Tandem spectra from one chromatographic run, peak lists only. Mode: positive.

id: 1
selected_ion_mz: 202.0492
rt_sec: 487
peakList:
  80.945: 71
  174.952: 52
  182.870: 42
  202.050: 999

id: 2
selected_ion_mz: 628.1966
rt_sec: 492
peakList:
  207.041: 139
  223.062: 409
  225.039: 306
  268.986: 143
  285.013: 153
  299.053: 272
  355.037: 201
  355.064: 373
  356.040: 175
  356.070: 163
  371.103: 999
  372.105: 412
  373.108: 209
  445.119: 170

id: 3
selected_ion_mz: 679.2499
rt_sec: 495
peakList:
  337.105: 633
  338.093: 77
  338.115: 75
  339.105: 36
  365.059: 35
  365.135: 999
  366.140: 188

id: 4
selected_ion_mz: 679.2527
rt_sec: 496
peakList:
  337.103: 486
  338.113: 163
  365.030: 45
  365.133: 999
  366.139: 231
  367.137: 38

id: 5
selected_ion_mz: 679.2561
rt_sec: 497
peakList:
  243.102: 31
  337.103: 544
  338.109: 124
  365.136: 999
  366.141: 186
  367.138: 44

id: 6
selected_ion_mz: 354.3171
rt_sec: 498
peakList:
  115.049: 60
  117.077: 91
  131.089: 181
  132.088: 53
  141.112: 57
  187.132: 50
  313.297: 88
  314.288: 62
  331.303: 999
  332.303: 168
  333.297: 87
  349.305: 86
  350.322: 62
  354.319: 739

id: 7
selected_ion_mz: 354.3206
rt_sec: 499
peakList:
  99.055: 72
  127.132: 87
  163.074: 102
  243.197: 99
  258.113: 75
  313.298: 207
  325.712: 101
  331.239: 239
  331.261: 191
  331.306: 912
  332.272: 78
  332.312: 234
  337.322: 80
  354.320: 999

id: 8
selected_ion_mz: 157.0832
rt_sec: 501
peakList:
  156.062: 102
  156.083: 119
  157.053: 293
  157.084: 999

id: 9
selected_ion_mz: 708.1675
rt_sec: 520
peakList:
  223.065: 57
  243.100: 80
  287.012: 61
  365.134: 999
  366.076: 65
  366.139: 216
  367.116: 55
  373.095: 99
  390.076: 58
  442.275: 53
  447.130: 83
  555.359: 53
  706.464: 69
  708.173: 527

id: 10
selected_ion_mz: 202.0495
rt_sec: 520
peakList:
  84.937: 96
  172.859: 44
  175.108: 59
  182.918: 68
  202.053: 999

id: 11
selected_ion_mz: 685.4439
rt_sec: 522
peakList:
  232.878: 735
  267.011: 452
  337.110: 999
  341.211: 368
  365.052: 358
  366.140: 396
  371.075: 434
  373.124: 405
  384.091: 405
  429.091: 339
  440.210: 490
  491.981: 415
  609.409: 339
  664.459: 349

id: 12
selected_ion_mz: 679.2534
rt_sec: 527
peakList:
  337.034: 47
  337.106: 487
  338.104: 86
  365.136: 999
  366.137: 212
  439.211: 34
  663.448: 77
  664.432: 34
  664.467: 33

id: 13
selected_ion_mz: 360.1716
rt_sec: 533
peakList:
  162.990: 164
  163.074: 999
  164.077: 300
  190.904: 150
  192.089: 48
  234.990: 113
  242.855: 130
  254.246: 150
  292.140: 161
  343.146: 215
  358.355: 93

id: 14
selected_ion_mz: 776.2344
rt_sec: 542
peakList:
  223.067: 298
  285.012: 310
  297.085: 347
  299.065: 409
  355.067: 617
  356.074: 208
  359.028: 278
  371.103: 999
  372.105: 652
  373.098: 339
  445.120: 613
  446.113: 309
  519.139: 216
  776.236: 231

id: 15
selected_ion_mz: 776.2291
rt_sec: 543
peakList:
  223.068: 212
  285.012: 252
  297.083: 157
  299.063: 264
  355.069: 398
  356.072: 138
  359.025: 249
  371.101: 999
  372.105: 449
  373.092: 165
  429.087: 236
  445.118: 308
  446.131: 158
  447.100: 145

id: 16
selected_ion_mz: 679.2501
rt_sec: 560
peakList:
  337.046: 48
  337.105: 505
  338.109: 130
  365.066: 94
  365.136: 999
  366.141: 256
  367.142: 32

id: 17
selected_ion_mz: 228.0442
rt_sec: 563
peakList:
  142.964: 29
  155.089: 32
  220.774: 29
  228.044: 999

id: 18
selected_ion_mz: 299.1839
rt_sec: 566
peakList:
  135.106: 90
  253.171: 123
  256.026: 101
  260.112: 109
  283.229: 106
  297.250: 48
  299.185: 999

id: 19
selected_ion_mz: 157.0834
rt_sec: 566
peakList:
  156.136: 52
  157.045: 104
  157.084: 999

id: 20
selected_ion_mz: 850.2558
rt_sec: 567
peakList:
  281.062: 241
  285.996: 295
  299.060: 690
  355.070: 999
  356.078: 350
  357.071: 245
  371.101: 562
  372.108: 382
  373.102: 376
  429.077: 233
  445.110: 475
  446.130: 233
  519.145: 230
  807.995: 283

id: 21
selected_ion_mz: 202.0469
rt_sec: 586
peakList:
  125.970: 71
  149.955: 69
  156.091: 104
  180.946: 63
  196.967: 85
  197.994: 85
  202.048: 999

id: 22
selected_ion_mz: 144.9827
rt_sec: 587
peakList:
  121.966: 855
  131.941: 144
  144.981: 999

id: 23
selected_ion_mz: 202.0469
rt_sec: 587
peakList:
  125.963: 70
  161.114: 109
  169.929: 79
  202.050: 999

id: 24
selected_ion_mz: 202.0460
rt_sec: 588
peakList:
  132.968: 88
  161.981: 117
  197.993: 107
  202.049: 999

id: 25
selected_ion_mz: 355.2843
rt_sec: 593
peakList:
  217.063: 980
  352.995: 999

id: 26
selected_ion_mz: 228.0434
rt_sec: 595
peakList:
  90.979: 203
  91.044: 72
  158.936: 73
  158.964: 231
  170.059: 66
  200.961: 78
  211.118: 100
  228.042: 999

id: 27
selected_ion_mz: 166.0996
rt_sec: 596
peakList:
  97.072: 101
  124.087: 286
  125.072: 101
  126.101: 86
  137.087: 102
  149.092: 102
  166.099: 999

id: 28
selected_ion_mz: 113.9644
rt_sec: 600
peakList:
  74.924: 101
  113.963: 999

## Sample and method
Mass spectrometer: maXis
Run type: blank
Method: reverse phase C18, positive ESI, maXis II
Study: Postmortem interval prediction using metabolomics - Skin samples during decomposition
